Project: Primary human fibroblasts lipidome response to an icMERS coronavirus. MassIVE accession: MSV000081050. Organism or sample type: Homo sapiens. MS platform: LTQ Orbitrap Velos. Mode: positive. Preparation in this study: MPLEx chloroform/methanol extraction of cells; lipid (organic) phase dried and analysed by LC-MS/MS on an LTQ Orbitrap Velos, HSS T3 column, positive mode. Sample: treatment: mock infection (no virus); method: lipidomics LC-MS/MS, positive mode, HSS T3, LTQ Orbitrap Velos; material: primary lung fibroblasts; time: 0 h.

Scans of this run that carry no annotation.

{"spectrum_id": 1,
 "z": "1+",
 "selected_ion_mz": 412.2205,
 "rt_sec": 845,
 "peaks": {"313.2162": 10,"355.2038": 36,"356.2025": 100,"357.2291": 3,"369.2850": 16,"394.4107": 4,"395.3770": 4}}

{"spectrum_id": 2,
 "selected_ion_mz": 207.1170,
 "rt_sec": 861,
 "peaks": {"57.0827": 12,"91.0270": 51,"111.0376": 2,"123.1612": 7,"129.0484": 100,"135.1156": 4,"149.1190": 9,"151.0984": 10,"163.2014": 10,"165.1523": 20,"189.1350": 15,"201.1774": 7,"204.0964": 7}}

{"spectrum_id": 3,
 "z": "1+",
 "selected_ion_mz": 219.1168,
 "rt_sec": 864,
 "peaks": {"55.0870": 5,"91.0434": 100,"104.9825": 10,"121.1598": 9,"135.0339": 17,"137.0651": 15,"141.0222": 53,"141.9088": 8,"145.1050": 12,"149.0732": 24,"159.1579": 17,"161.0406": 5,"163.2101": 16,"175.0013": 6,"178.0322": 21,"201.1714": 39,"201.9883": 11,"204.1574": 5}}

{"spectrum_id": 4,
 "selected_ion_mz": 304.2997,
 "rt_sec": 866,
 "peaks": {"123.0617": 14,"149.0245": 3,"150.0137": 4,"165.1287": 10,"183.1096": 8,"191.0079": 6,"212.2568": 26,"213.1430": 7,"218.7538": 7,"220.2565": 6,"221.0637": 4,"241.1663": 5,"244.1552": 7,"248.2240": 10,"263.0063": 2,"286.2668": 26,"287.2318": 14,"304.2977": 100}}

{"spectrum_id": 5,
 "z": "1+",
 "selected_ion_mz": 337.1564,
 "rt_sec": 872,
 "peaks": {"149.0325": 6,"151.1872": 6,"169.0378": 4,"175.1687": 4,"179.1803": 3,"191.1647": 6,"195.1757": 4,"209.2523": 6,"249.2362": 5,"251.2322": 7,"263.2158": 4,"273.1334": 4,"277.1975": 12,"279.3326": 7,"281.2560": 4,"291.1833": 9,"301.3328": 14,"319.2646": 100}}

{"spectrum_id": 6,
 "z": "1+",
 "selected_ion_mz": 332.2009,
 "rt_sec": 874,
 "peaks": {"161.1543": 14,"169.1619": 14,"189.1800": 19,"193.1720": 35,"209.1808": 26,"219.2153": 14,"247.0549": 16,"255.1744": 14,"262.2119": 14,"274.2520": 13,"276.2095": 22,"287.3240": 50,"288.3180": 24,"297.2928": 32,"300.3373": 13,"304.3577": 27,"305.2871": 23,"315.3137": 100}}

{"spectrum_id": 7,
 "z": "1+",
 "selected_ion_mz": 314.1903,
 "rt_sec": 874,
 "peaks": {"96.0410": 8,"128.9539": 11,"149.0600": 17,"189.9012": 9,"193.1017": 12,"194.2220": 10,"195.8419": 7,"202.9219": 24,"255.8893": 100,"292.2653": 9,"296.2954": 59,"308.0467": 9}}

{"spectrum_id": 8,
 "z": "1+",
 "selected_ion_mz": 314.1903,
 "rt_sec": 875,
 "peaks": {"119.1158": 4,"155.1367": 2,"219.1137": 31,"220.0085": 2,"224.2332": 2,"254.1707": 5,"272.0601": 2,"279.3329": 4,"287.0695": 4,"296.2314": 61,"297.1946": 100,"298.2205": 2}}

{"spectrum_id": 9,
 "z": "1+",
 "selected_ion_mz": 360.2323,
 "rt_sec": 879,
 "peaks": {"99.0217": 10,"148.9254": 14,"222.0023": 11,"226.2662": 11,"230.2244": 19,"237.0648": 17,"241.0773": 9,"250.2438": 20,"262.1877": 11,"274.2782": 9,"296.2253": 8,"300.6989": 14,"314.3845": 22,"315.1741": 16,"322.3575": 10,"328.2640": 14,"342.2881": 100,"343.2435": 37}}

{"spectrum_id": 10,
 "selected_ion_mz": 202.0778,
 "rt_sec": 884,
 "peaks": {"142.1590": 11,"184.2066": 1,"202.0779": 100}}

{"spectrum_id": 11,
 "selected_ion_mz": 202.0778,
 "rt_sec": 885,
 "peaks": {"142.1703": 74,"143.0795": 49,"158.9817": 20,"160.8868": 100,"173.0933": 21,"174.1602": 27,"185.1514": 99,"185.8275": 19}}

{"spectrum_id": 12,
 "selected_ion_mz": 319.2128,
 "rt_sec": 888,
 "peaks": {"123.1084": 6,"137.0892": 14,"151.0509": 10,"161.1313": 10,"165.0467": 6,"179.1143": 13,"191.1168": 6,"197.0863": 92,"202.2414": 5,"207.0220": 20,"245.0992": 8,"259.2600": 7,"261.2720": 11,"263.2173": 92,"273.2733": 6,"283.1997": 5,"301.1574": 100,"302.2074": 6}}

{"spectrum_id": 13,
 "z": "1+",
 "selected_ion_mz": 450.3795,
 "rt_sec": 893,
 "peaks": {"144.9888": 15,"217.1091": 5,"289.1279": 19,"361.3879": 6,"431.4138": 2,"432.6537": 14,"433.4177": 100}}

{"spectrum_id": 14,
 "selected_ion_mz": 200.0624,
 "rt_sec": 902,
 "peaks": {"199.0548": 2,"199.1117": 1,"199.1484": 1,"200.0232": 1,"200.0308": 1,"200.0621": 100,"200.1013": 1,"200.1259": 1,"200.1353": 1,"200.1617": 2,"200.2012": 16,"200.2371": 8}}

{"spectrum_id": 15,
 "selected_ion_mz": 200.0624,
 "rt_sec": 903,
 "peaks": {"87.9821": 12,"101.0654": 7,"158.9480": 10,"165.1157": 11,"168.1323": 5,"177.0903": 16,"182.1809": 100,"183.1365": 54}}

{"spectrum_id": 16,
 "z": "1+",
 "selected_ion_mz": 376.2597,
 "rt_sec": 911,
 "peaks": {"208.1289": 12,"238.1176": 16,"252.2472": 34,"259.2941": 16,"262.0919": 15,"291.0658": 14,"292.1098": 19,"293.2100": 60,"294.2651": 12,"302.2573": 35,"313.1390": 21,"318.3554": 17,"320.3463": 17,"331.1428": 34,"341.1270": 19,"348.2791": 12,"358.3925": 100,"359.3691": 77}}

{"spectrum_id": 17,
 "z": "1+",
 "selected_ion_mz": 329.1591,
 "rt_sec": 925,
 "peaks": {"93.8973": 6,"98.9840": 88,"128.9538": 10,"129.0195": 6,"130.0135": 5,"140.0564": 5,"149.0600": 12,"174.9930": 13,"176.9900": 7,"187.1118": 29,"209.0962": 18,"226.8854": 29,"245.1162": 17,"268.2639": 100,"269.1900": 12,"325.6620": 6}}

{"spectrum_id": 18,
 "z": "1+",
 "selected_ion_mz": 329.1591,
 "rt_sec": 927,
 "peaks": {"156.9187": 5,"174.9536": 7,"187.1469": 7,"209.1923": 9,"213.0254": 19,"217.0673": 15,"245.1323": 9,"251.0405": 12,"253.0744": 34,"259.2069": 5,"268.2909": 40,"269.1482": 34,"273.1351": 100,"284.3444": 4,"294.2894": 3,"301.3362": 3,"311.2591": 22,"312.1786": 3}}

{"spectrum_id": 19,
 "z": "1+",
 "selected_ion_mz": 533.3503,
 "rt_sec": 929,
 "peaks": {"195.0066": 66,"281.2243": 11,"308.9127": 19,"413.2405": 23,"421.3209": 21,"430.8415": 28,"457.3215": 26,"459.3959": 30,"473.2461": 65,"475.4424": 21,"476.1375": 17,"477.2930": 86,"488.8578": 29,"491.1094": 14,"515.3723": 75,"516.4066": 97,"524.6373": 100,"525.3961": 20}}

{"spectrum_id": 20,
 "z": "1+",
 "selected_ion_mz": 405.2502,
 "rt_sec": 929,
 "peaks": {"135.0666": 3,"219.1242": 3,"220.1081": 2,"291.1943": 22,"303.1814": 100,"321.1921": 10,"375.2514": 61,"405.2487": 3}}

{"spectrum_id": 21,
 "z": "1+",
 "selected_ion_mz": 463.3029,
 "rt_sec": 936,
 "peaks": {"243.1879": 6,"253.2629": 5,"337.3858": 6,"356.3390": 5,"376.3703": 12,"383.4384": 7,"400.3424": 8,"403.1747": 9,"404.4563": 12,"405.3184": 100,"420.2676": 5,"427.4491": 8,"428.3549": 6,"431.2937": 5,"445.3864": 43,"446.3331": 56,"454.1028": 10,"455.0136": 100}}

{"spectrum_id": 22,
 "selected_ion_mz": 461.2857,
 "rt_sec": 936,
 "peaks": {"140.1442": 100,"149.0602": 98,"204.7962": 53,"283.1341": 57,"307.0754": 54,"308.7686": 62,"359.9544": 60,"365.9348": 55,"427.8359": 55}}

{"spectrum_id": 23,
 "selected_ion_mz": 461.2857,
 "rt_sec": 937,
 "peaks": {"303.2552": 12,"306.2818": 11,"321.3122": 23,"339.2000": 15,"346.3924": 12,"348.3841": 100,"373.2910": 14,"374.3444": 26,"398.3451": 15,"401.3643": 31,"403.2476": 20,"404.3311": 9,"415.3773": 11,"416.4782": 13,"417.4371": 12,"443.3900": 90,"444.2892": 28,"450.6828": 13}}

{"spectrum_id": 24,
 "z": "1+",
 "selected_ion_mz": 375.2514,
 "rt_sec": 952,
 "peaks": {"207.1368": 2,"255.2321": 3,"259.1440": 5,"274.1674": 9,"291.1941": 100,"318.1804": 8,"332.2329": 3,"375.2511": 100}}

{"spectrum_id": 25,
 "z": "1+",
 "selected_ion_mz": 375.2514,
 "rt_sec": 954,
 "peaks": {"217.1182": 2,"232.1942": 3,"255.2719": 4,"259.1484": 32,"274.1714": 75,"275.1597": 4,"290.3230": 4,"291.2239": 100,"292.2910": 15,"293.2688": 3,"301.2722": 3,"317.3278": 17,"318.3045": 19,"319.3610": 4,"331.3736": 8,"333.3162": 3,"357.4438": 14,"358.4169": 6}}

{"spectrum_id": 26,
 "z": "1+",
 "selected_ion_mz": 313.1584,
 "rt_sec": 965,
 "peaks": {"91.0059": 19,"149.0849": 11,"167.1601": 2,"183.1186": 3,"191.1623": 3,"193.1710": 2,"211.1974": 4,"217.1003": 68,"228.9354": 3,"235.1238": 27,"253.1866": 8,"257.2459": 10,"267.3024": 3,"270.1805": 2,"271.3096": 6,"281.3296": 3,"295.1903": 100,"296.1941": 3}}

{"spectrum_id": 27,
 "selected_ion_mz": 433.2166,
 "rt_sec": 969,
 "peaks": {"104.9323": 16,"210.9635": 6,"309.1955": 19,"313.2682": 9,"318.9699": 5,"320.8987": 23,"323.0215": 24,"340.2967": 14,"348.8116": 19,"373.2802": 6,"375.2563": 11,"387.3977": 7,"388.6710": 6,"414.3393": 7,"415.3414": 100,"416.3148": 23,"424.7016": 52,"425.4604": 19}}

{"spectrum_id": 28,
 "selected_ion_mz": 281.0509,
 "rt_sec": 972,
 "peaks": {"81.0192": 3,"97.0520": 3,"125.0666": 3,"129.0411": 3,"137.0421": 4,"149.1776": 3,"153.1263": 3,"183.1828": 4,"193.2435": 3,"197.2065": 4,"221.1771": 7,"223.2410": 4,"225.1982": 7,"235.2910": 18,"245.2354": 20,"253.2801": 4,"263.2435": 100,"264.2232": 9}}

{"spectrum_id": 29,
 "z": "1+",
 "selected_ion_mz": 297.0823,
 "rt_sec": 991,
 "peaks": {"119.0968": 9,"123.1635": 5,"141.0356": 7,"151.1059": 6,"161.0493": 3,"167.0358": 4,"169.1819": 4,"179.0351": 6,"181.0915": 9,"195.1162": 3,"219.0623": 46,"223.1486": 3,"239.1679": 3,"241.2146": 7,"251.2914": 5,"261.2950": 20,"279.2006": 100,"281.0096": 84}}

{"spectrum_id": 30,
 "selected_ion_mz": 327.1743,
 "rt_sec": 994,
 "peaks": {"70.0506": 4,"151.0308": 6,"169.0734": 100,"175.0453": 4,"205.0366": 11,"207.0978": 100,"209.1776": 4,"214.1211": 11,"221.1785": 4,"225.1277": 14,"231.1308": 4,"239.2497": 4,"249.1730": 11,"251.0450": 44,"267.1896": 11,"285.2857": 4,"291.2108": 4,"309.2440": 47}}

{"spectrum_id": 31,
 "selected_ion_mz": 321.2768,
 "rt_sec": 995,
 "peaks": {"123.0769": 7,"137.0376": 7,"151.1404": 17,"153.0603": 8,"163.1237": 10,"179.0681": 8,"191.0477": 7,"193.0721": 9,"195.1725": 9,"209.1521": 79,"243.1193": 14,"247.2798": 9,"261.2093": 10,"263.2578": 15,"275.2115": 14,"285.2697": 9,"303.2057": 100,"304.1738": 10}}

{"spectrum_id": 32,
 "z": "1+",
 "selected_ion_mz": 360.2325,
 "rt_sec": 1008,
 "peaks": {"102.8665": 13,"136.9449": 10,"182.0308": 10,"189.1427": 9,"192.1979": 14,"217.2462": 11,"219.2800": 10,"243.2827": 13,"265.2748": 11,"275.0056": 28,"283.2194": 11,"300.2159": 11,"300.9043": 11,"315.3112": 84,"319.2524": 13,"325.2289": 25,"342.3333": 100,"343.2254": 50}}

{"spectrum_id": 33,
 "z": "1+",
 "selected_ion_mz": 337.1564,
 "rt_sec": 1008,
 "peaks": {"109.1017": 2,"111.1170": 1,"123.1163": 2,"135.0809": 4,"270.8120": 1,"306.0445": 1,"319.2632": 4,"337.1555": 100}}

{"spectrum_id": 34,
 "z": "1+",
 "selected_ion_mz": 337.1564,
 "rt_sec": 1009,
 "peaks": {"109.0830": 4,"123.1214": 6,"153.1029": 4,"161.1482": 7,"165.1209": 3,"179.2156": 4,"181.2101": 3,"207.1090": 3,"263.2528": 7,"267.2438": 9,"277.0111": 4,"279.3479": 5,"281.2875": 7,"291.2105": 5,"295.3525": 4,"301.3557": 10,"319.3680": 100,"328.2746": 3}}

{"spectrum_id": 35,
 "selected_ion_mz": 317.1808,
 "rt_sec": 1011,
 "peaks": {"116.9544": 87,"117.9933": 100,"119.0552": 37,"121.0406": 3,"149.0661": 4,"191.1468": 5,"193.1598": 5,"194.1583": 11,"195.1775": 21,"197.1590": 3,"205.1576": 4,"219.2162": 6,"233.1696": 5,"259.2125": 4,"261.2405": 11,"289.2603": 6,"299.2360": 42,"299.9011": 5}}

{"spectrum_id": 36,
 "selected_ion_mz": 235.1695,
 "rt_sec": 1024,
 "peaks": {"95.0621": 10,"109.1278": 6,"113.1139": 7,"118.1269": 79,"119.0380": 7,"135.0132": 13,"137.1327": 39,"143.1134": 5,"151.1361": 38,"161.1864": 23,"165.1110": 27,"175.1459": 13,"177.1545": 6,"179.1446": 68,"189.1562": 15,"193.0716": 15,"217.2498": 100,"218.1247": 21}}

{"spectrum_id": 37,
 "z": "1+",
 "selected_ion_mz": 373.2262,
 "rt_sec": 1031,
 "peaks": {"123.1109": 7,"218.9419": 5,"254.2337": 12,"271.2187": 12,"284.3185": 6,"288.3029": 10,"289.1052": 13,"295.0887": 7,"299.2717": 6,"313.2634": 14,"315.0975": 5,"317.1279": 13,"327.3195": 7,"329.1736": 9,"345.3105": 7,"355.3233": 100,"356.3029": 24,"357.1957": 25}}

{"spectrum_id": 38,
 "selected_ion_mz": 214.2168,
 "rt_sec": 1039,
 "peaks": {"89.0081": 12,"98.9215": 5,"100.0726": 11,"114.1173": 27,"154.0959": 5,"154.9885": 9,"158.0451": 6,"159.1172": 5,"168.1777": 15,"169.1255": 18,"178.0987": 7,"182.1525": 5,"187.9241": 13,"196.1355": 100,"197.0565": 48}}

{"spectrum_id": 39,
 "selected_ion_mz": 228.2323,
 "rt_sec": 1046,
 "peaks": {"60.0014": 10,"114.1501": 4,"127.1325": 10,"128.0894": 7,"145.1104": 5,"152.1369": 4,"167.0361": 4,"167.8293": 26,"169.1519": 5,"170.2025": 20,"175.1838": 35,"183.1462": 7,"186.0882": 9,"193.1738": 28,"196.2314": 11,"210.1877": 100,"211.2229": 75}}

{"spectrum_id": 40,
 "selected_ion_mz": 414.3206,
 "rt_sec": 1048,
 "peaks": {"304.9035": 3,"330.1431": 2,"333.3531": 3,"342.2110": 3,"351.3304": 34,"354.2529": 5,"355.3446": 4,"368.2408": 2,"369.4102": 21,"370.3582": 3,"396.4514": 18,"397.3615": 100,"406.2646": 2}}

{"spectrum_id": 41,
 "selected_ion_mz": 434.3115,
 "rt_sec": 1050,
 "peaks": {"281.3484": 17,"321.1660": 33,"322.1838": 23,"323.1364": 95,"323.9924": 17,"324.9269": 19,"349.1823": 36,"368.3835": 14,"374.3019": 44,"375.3883": 16,"376.4199": 38,"389.3489": 46,"398.3064": 15,"399.2723": 20,"400.4907": 14,"416.4559": 100,"417.3610": 94,"425.6998": 19}}

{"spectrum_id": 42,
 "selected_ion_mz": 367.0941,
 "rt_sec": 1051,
 "peaks": {"123.0566": 6,"189.1834": 5,"207.1788": 6,"209.1245": 6,"221.2175": 5,"229.0972": 8,"245.1497": 16,"253.0709": 5,"293.2248": 7,"307.0823": 27,"308.9641": 91,"311.1926": 13,"321.1809": 10,"325.3754": 10,"331.3798": 15,"340.1602": 19,"349.2399": 100,"350.2715": 16}}

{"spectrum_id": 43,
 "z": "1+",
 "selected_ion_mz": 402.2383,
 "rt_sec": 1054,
 "peaks": {"268.2102": 9,"276.1632": 15,"282.0281": 17,"283.3356": 72,"314.3534": 12,"318.1809": 52,"325.2899": 13,"339.3614": 25,"342.2070": 12,"343.2711": 8,"346.3803": 14,"357.3807": 13,"358.2386": 11,"361.3737": 12,"367.3595": 8,"376.8938": 10,"384.3921": 100,"385.3848": 57}}

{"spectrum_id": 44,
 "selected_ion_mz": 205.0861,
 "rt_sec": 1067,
 "peaks": {"95.0135": 7,"97.0463": 6,"107.1405": 18,"132.0959": 4,"135.0281": 48,"145.0980": 8,"147.0158": 24,"149.1046": 100,"159.0822": 6,"163.1873": 34,"163.9963": 42,"170.0681": 6,"177.1699": 14,"187.1444": 33,"188.1922": 29,"200.0374": 13}}

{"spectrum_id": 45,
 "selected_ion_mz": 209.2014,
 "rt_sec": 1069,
 "peaks": {"71.0964": 6,"100.0252": 5,"107.0898": 6,"113.1152": 3,"121.0934": 7,"123.1054": 3,"124.9823": 11,"133.0110": 5,"135.1283": 14,"149.0708": 12,"149.9606": 4,"152.0107": 9,"153.1870": 16,"163.1857": 8,"167.1407": 23,"168.1168": 5,"186.0105": 5,"191.1645": 100}}

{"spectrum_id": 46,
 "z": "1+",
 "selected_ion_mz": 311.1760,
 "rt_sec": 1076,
 "peaks": {"95.0071": 18,"109.0714": 22,"123.1223": 15,"134.9012": 77,"137.0825": 14,"149.0462": 16,"151.1013": 54,"161.0908": 18,"165.1006": 21,"167.0134": 15,"169.0625": 17,"179.1292": 15,"205.1694": 16,"233.1136": 54,"251.1981": 19,"265.2436": 15,"275.2239": 66,"293.1959": 100}}

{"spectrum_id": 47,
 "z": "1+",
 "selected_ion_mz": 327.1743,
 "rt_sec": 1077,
 "peaks": {"104.9416": 22,"133.0748": 18,"177.0407": 11,"183.0646": 21,"184.1186": 18,"207.0534": 19,"209.1509": 14,"221.0506": 43,"223.0768": 27,"231.1471": 15,"249.1769": 38,"250.9973": 96,"253.2144": 10,"267.1990": 20,"268.1916": 10,"271.1130": 33,"309.2606": 100,"310.3343": 14}}

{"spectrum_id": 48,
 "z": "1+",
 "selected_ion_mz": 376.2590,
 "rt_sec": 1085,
 "peaks": {"219.0943": 3,"247.1823": 4,"257.0345": 4,"271.2602": 5,"288.2441": 4,"291.1819": 4,"292.2042": 3,"293.2440": 11,"302.2771": 8,"313.2121": 5,"316.1142": 3,"317.0044": 6,"330.2831": 3,"331.2939": 6,"341.2095": 6,"358.2238": 46,"359.3102": 18,"376.2567": 100}}

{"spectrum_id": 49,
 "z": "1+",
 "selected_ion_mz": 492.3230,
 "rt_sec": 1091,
 "peaks": {"221.2198": 3,"236.1273": 3,"303.0301": 3,"380.3794": 5,"384.2831": 3,"405.3192": 3,"407.1481": 4,"419.0162": 3,"430.8177": 3,"432.1741": 6,"436.3007": 3,"446.3964": 4,"447.5065": 12,"456.5399": 5,"474.2181": 23,"475.3054": 100,"476.1602": 2,"484.0924": 67}}

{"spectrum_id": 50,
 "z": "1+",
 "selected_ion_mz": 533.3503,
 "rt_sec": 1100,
 "peaks": {"375.3329": 23,"393.2166": 14,"394.4163": 11,"399.2757": 12,"403.2211": 12,"413.1045": 18,"448.5172": 18,"470.8739": 14,"473.2982": 13,"475.4434": 26,"477.3700": 33,"488.6791": 16,"497.5516": 25,"501.3009": 20,"508.9268": 12,"515.5065": 100,"516.5110": 32,"525.5199": 14}}

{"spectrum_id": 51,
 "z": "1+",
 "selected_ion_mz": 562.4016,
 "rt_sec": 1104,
 "peaks": {"274.2849": 13,"311.2071": 19,"362.2200": 19,"422.3250": 20,"450.4668": 14,"475.0114": 16,"478.3214": 14,"499.4186": 14,"501.6758": 16,"502.4879": 16,"503.8770": 22,"504.5300": 14,"517.2037": 42,"525.3840": 15,"527.4026": 37,"528.3392": 17,"544.4241": 79,"545.4214": 100}}

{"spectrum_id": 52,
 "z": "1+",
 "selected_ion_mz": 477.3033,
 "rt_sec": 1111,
 "peaks": {"102.1276": 30,"220.1028": 2,"230.0859": 2,"251.0482": 3,"252.0508": 5,"253.0496": 4,"307.1100": 13,"308.1128": 37,"309.1151": 34,"363.1710": 12,"364.1752": 60,"365.1776": 100,"420.2401": 2,"421.2418": 7}}

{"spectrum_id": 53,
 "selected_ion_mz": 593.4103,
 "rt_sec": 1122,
 "peaks": {"372.1691": 24,"373.1798": 19,"425.4276": 23,"447.5038": 14,"480.3032": 26,"481.5066": 41,"501.5206": 31,"505.5958": 15,"506.3716": 26,"508.3604": 26,"511.3665": 28,"531.5628": 17,"533.3845": 39,"534.3120": 27,"535.4241": 86,"575.4122": 100,"576.4897": 47,"584.7694": 27}}

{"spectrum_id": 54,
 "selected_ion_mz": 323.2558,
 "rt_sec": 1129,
 "peaks": {"97.0697": 7,"109.1346": 6,"151.1138": 9,"163.1589": 5,"197.1787": 5,"201.2253": 6,"211.2047": 11,"219.1400": 4,"237.1412": 5,"239.1884": 4,"249.2855": 8,"260.1633": 4,"263.0973": 8,"265.2603": 9,"268.1607": 30,"287.3355": 19,"305.2731": 100,"306.3098": 9}}

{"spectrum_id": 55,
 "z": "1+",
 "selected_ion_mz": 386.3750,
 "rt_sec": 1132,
 "peaks": {"164.9214": 30,"283.2632": 100,"316.9196": 25,"326.1640": 28,"328.3218": 36,"355.1518": 29}}

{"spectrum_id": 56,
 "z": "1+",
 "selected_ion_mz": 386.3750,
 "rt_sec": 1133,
 "peaks": {"225.2001": 4,"249.2064": 3,"274.0995": 4,"283.3128": 18,"297.3234": 5,"301.9183": 3,"325.9571": 8,"327.0420": 4,"328.3152": 100,"331.2634": 6,"340.1282": 4,"341.2369": 8,"342.3484": 3,"343.1706": 4,"354.4219": 3,"358.3012": 8,"368.3471": 28,"369.3181": 16}}

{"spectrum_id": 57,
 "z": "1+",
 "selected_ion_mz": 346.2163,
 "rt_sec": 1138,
 "peaks": {"192.2005": 5,"205.0333": 12,"206.1367": 4,"207.0835": 100,"207.9867": 7,"216.2215": 11,"223.2245": 6,"230.2608": 8,"233.2002": 16,"244.2786": 4,"261.0708": 4,"262.1760": 4,"272.2427": 12,"276.0852": 4,"301.3047": 4,"310.2827": 12,"311.2725": 70,"328.3842": 73}}

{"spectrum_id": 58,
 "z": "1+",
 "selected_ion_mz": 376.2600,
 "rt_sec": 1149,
 "peaks": {"111.0234": 10,"137.1086": 14,"194.9996": 10,"262.3175": 14,"271.3154": 11,"285.2659": 13,"291.0044": 14,"292.2709": 19,"293.2318": 40,"302.2747": 22,"304.7555": 12,"306.3022": 13,"313.1597": 32,"316.1217": 18,"317.2870": 16,"331.8080": 64,"358.3502": 100,"359.2591": 88}}

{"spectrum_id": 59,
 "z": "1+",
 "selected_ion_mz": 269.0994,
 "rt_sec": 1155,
 "peaks": {"120.9790": 4,"123.1227": 11,"127.1522": 7,"129.0751": 4,"137.1533": 6,"155.1372": 6,"165.2030": 6,"171.2004": 4,"179.1813": 3,"181.2057": 5,"187.1893": 8,"213.2352": 5,"223.2795": 12,"227.1328": 5,"233.2411": 38,"237.1785": 3,"251.2238": 100,"252.2685": 5}}

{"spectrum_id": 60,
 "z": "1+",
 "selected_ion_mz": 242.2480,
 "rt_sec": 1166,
 "peaks": {"83.0270": 6,"109.0628": 7,"125.0106": 7,"128.0876": 7,"142.1458": 7,"179.1577": 7,"182.0971": 8,"183.0174": 11,"184.1649": 5,"186.0734": 14,"197.1762": 34,"201.1575": 12,"207.1559": 36,"208.0844": 10,"210.0796": 16,"224.1444": 100,"225.1560": 34,"227.8550": 16}}

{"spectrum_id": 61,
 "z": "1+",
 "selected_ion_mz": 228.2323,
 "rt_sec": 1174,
 "peaks": {"95.0870": 16,"110.0029": 18,"114.1002": 19,"136.0878": 12,"142.0112": 15,"144.1267": 10,"147.0996": 22,"153.1461": 14,"167.9733": 23,"169.0139": 32,"175.1969": 35,"182.1050": 37,"186.1003": 21,"187.1860": 13,"193.2139": 74,"205.0155": 11,"210.2317": 100,"211.1984": 98}}

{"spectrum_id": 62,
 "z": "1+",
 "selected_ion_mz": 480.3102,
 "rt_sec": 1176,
 "peaks": {"339.3401": 100,"462.2967": 15,"463.4537": 9}}

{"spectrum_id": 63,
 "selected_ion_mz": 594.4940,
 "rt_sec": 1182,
 "peaks": {"144.9840": 18,"184.0551": 5,"217.0988": 6,"289.1204": 31,"361.2543": 13,"363.6627": 2,"433.3333": 15,"487.1733": 2,"505.4130": 11,"518.4573": 3,"534.3922": 5,"535.4745": 8,"539.2484": 3,"549.6095": 2,"576.3240": 15,"577.4618": 100}}

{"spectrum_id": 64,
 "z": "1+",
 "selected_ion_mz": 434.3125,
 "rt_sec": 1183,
 "peaks": {"320.9120": 20,"322.9592": 35,"324.9492": 23,"327.8702": 14,"347.2322": 15,"349.2055": 11,"361.1438": 13,"371.3143": 12,"374.4429": 11,"375.2060": 16,"376.2442": 67,"378.2647": 20,"388.4438": 13,"389.3568": 13,"390.8125": 14,"416.3907": 100,"417.3783": 66,"425.4812": 19}}

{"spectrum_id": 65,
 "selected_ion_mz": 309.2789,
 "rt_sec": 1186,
 "peaks": {"109.1157": 7,"151.0499": 4,"163.1638": 4,"165.1608": 13,"175.1329": 4,"193.2380": 4,"225.1563": 7,"231.1417": 4,"233.2865": 5,"247.1497": 7,"249.1706": 7,"251.2408": 27,"253.1584": 5,"265.1938": 4,"267.2367": 5,"273.2202": 19,"291.2804": 100,"292.2185": 14}}

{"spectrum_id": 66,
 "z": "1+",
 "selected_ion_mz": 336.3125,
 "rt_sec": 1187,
 "peaks": {"121.1135": 9,"137.1386": 9,"193.2337": 12,"194.2009": 6,"198.2456": 13,"210.1707": 11,"217.0133": 9,"219.2097": 4,"221.2379": 7,"223.1596": 5,"238.2621": 10,"240.2803": 19,"254.3011": 27,"301.3184": 100,"301.9320": 10,"304.3399": 9,"308.3586": 11,"318.3489": 55}}

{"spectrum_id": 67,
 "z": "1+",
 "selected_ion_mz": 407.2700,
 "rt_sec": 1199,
 "peaks": {"123.0799": 49,"123.1165": 66,"133.0862": 100,"149.0603": 64,"149.1319": 55,"151.0381": 36,"185.8778": 38,"193.0411": 40,"285.1850": 60,"371.3197": 40}}

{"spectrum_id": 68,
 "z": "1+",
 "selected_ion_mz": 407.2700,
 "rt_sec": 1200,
 "peaks": {"133.0766": 6,"239.1183": 26,"257.3172": 11,"263.3089": 5,"265.3307": 5,"285.3006": 5,"291.2792": 9,"301.3311": 6,"319.3172": 5,"333.2878": 5,"347.4035": 33,"349.3475": 21,"351.4359": 9,"361.3899": 5,"363.4423": 11,"371.4154": 9,"389.3818": 100,"390.4238": 6}}

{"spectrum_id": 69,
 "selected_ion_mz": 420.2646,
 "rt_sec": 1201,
 "peaks": {"152.1922": 6,"218.1734": 8,"230.2464": 5,"293.2990": 5,"318.2721": 7,"336.3419": 7,"342.3432": 6,"343.3018": 18,"360.4371": 9,"361.2233": 12,"362.3271": 23,"364.1891": 9,"374.3649": 8,"375.4042": 10,"388.4189": 19,"392.3560": 6,"402.3496": 100,"403.3586": 65}}

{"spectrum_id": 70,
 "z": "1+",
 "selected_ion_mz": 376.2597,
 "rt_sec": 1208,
 "peaks": {"205.2269": 13,"218.1262": 10,"229.1734": 9,"233.1698": 9,"237.1428": 14,"247.1108": 21,"253.2709": 15,"258.8616": 11,"290.7935": 20,"293.2636": 50,"295.1892": 10,"298.2834": 8,"319.2397": 14,"331.3507": 12,"334.3717": 11,"341.3051": 19,"358.2097": 100,"359.2697": 41}}

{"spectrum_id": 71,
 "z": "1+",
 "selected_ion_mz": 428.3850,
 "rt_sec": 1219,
 "peaks": {"129.0657": 14,"223.2133": 9,"269.2698": 14,"270.3060": 22,"309.2140": 22,"319.0457": 72,"341.0900": 100,"343.0471": 7,"344.2295": 7,"359.1148": 21,"365.3831": 31,"366.3271": 7,"368.4490": 15,"370.9258": 32,"383.4561": 93,"384.3626": 9,"410.3210": 47,"411.3549": 40}}

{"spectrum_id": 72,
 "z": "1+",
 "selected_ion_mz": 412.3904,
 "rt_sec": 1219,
 "peaks": {"98.0914": 19,"100.0959": 18,"109.9229": 17,"111.9889": 22,"128.9534": 36,"137.8300": 20,"145.0054": 17,"146.0102": 20,"147.9578": 19,"216.9919": 21,"242.0949": 100,"301.1081": 45,"301.1396": 72,"328.0779": 36,"335.1416": 25,"392.2989": 20,"407.4506": 19}}

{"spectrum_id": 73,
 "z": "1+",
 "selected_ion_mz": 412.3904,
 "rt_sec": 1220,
 "peaks": {"242.1663": 15,"301.1545": 14,"335.3370": 12,"339.2488": 12,"343.2291": 9,"349.1440": 45,"350.3831": 11,"352.3259": 34,"353.2156": 26,"354.2906": 12,"366.2620": 16,"367.3151": 40,"369.2568": 16,"370.0757": 14,"376.4190": 10,"383.4387": 14,"394.3319": 80,"395.3388": 100}}

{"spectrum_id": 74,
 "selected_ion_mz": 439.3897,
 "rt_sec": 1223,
 "peaks": {"134.9860": 4,"249.2115": 7,"255.1148": 9,"325.0874": 5,"339.3171": 3,"351.3550": 7,"365.2370": 5,"379.2746": 10,"381.4342": 4,"383.4650": 17,"393.4585": 11,"394.3648": 6,"395.4852": 6,"397.4064": 4,"403.4252": 11,"421.3537": 73,"422.3521": 100,"439.3929": 16}}
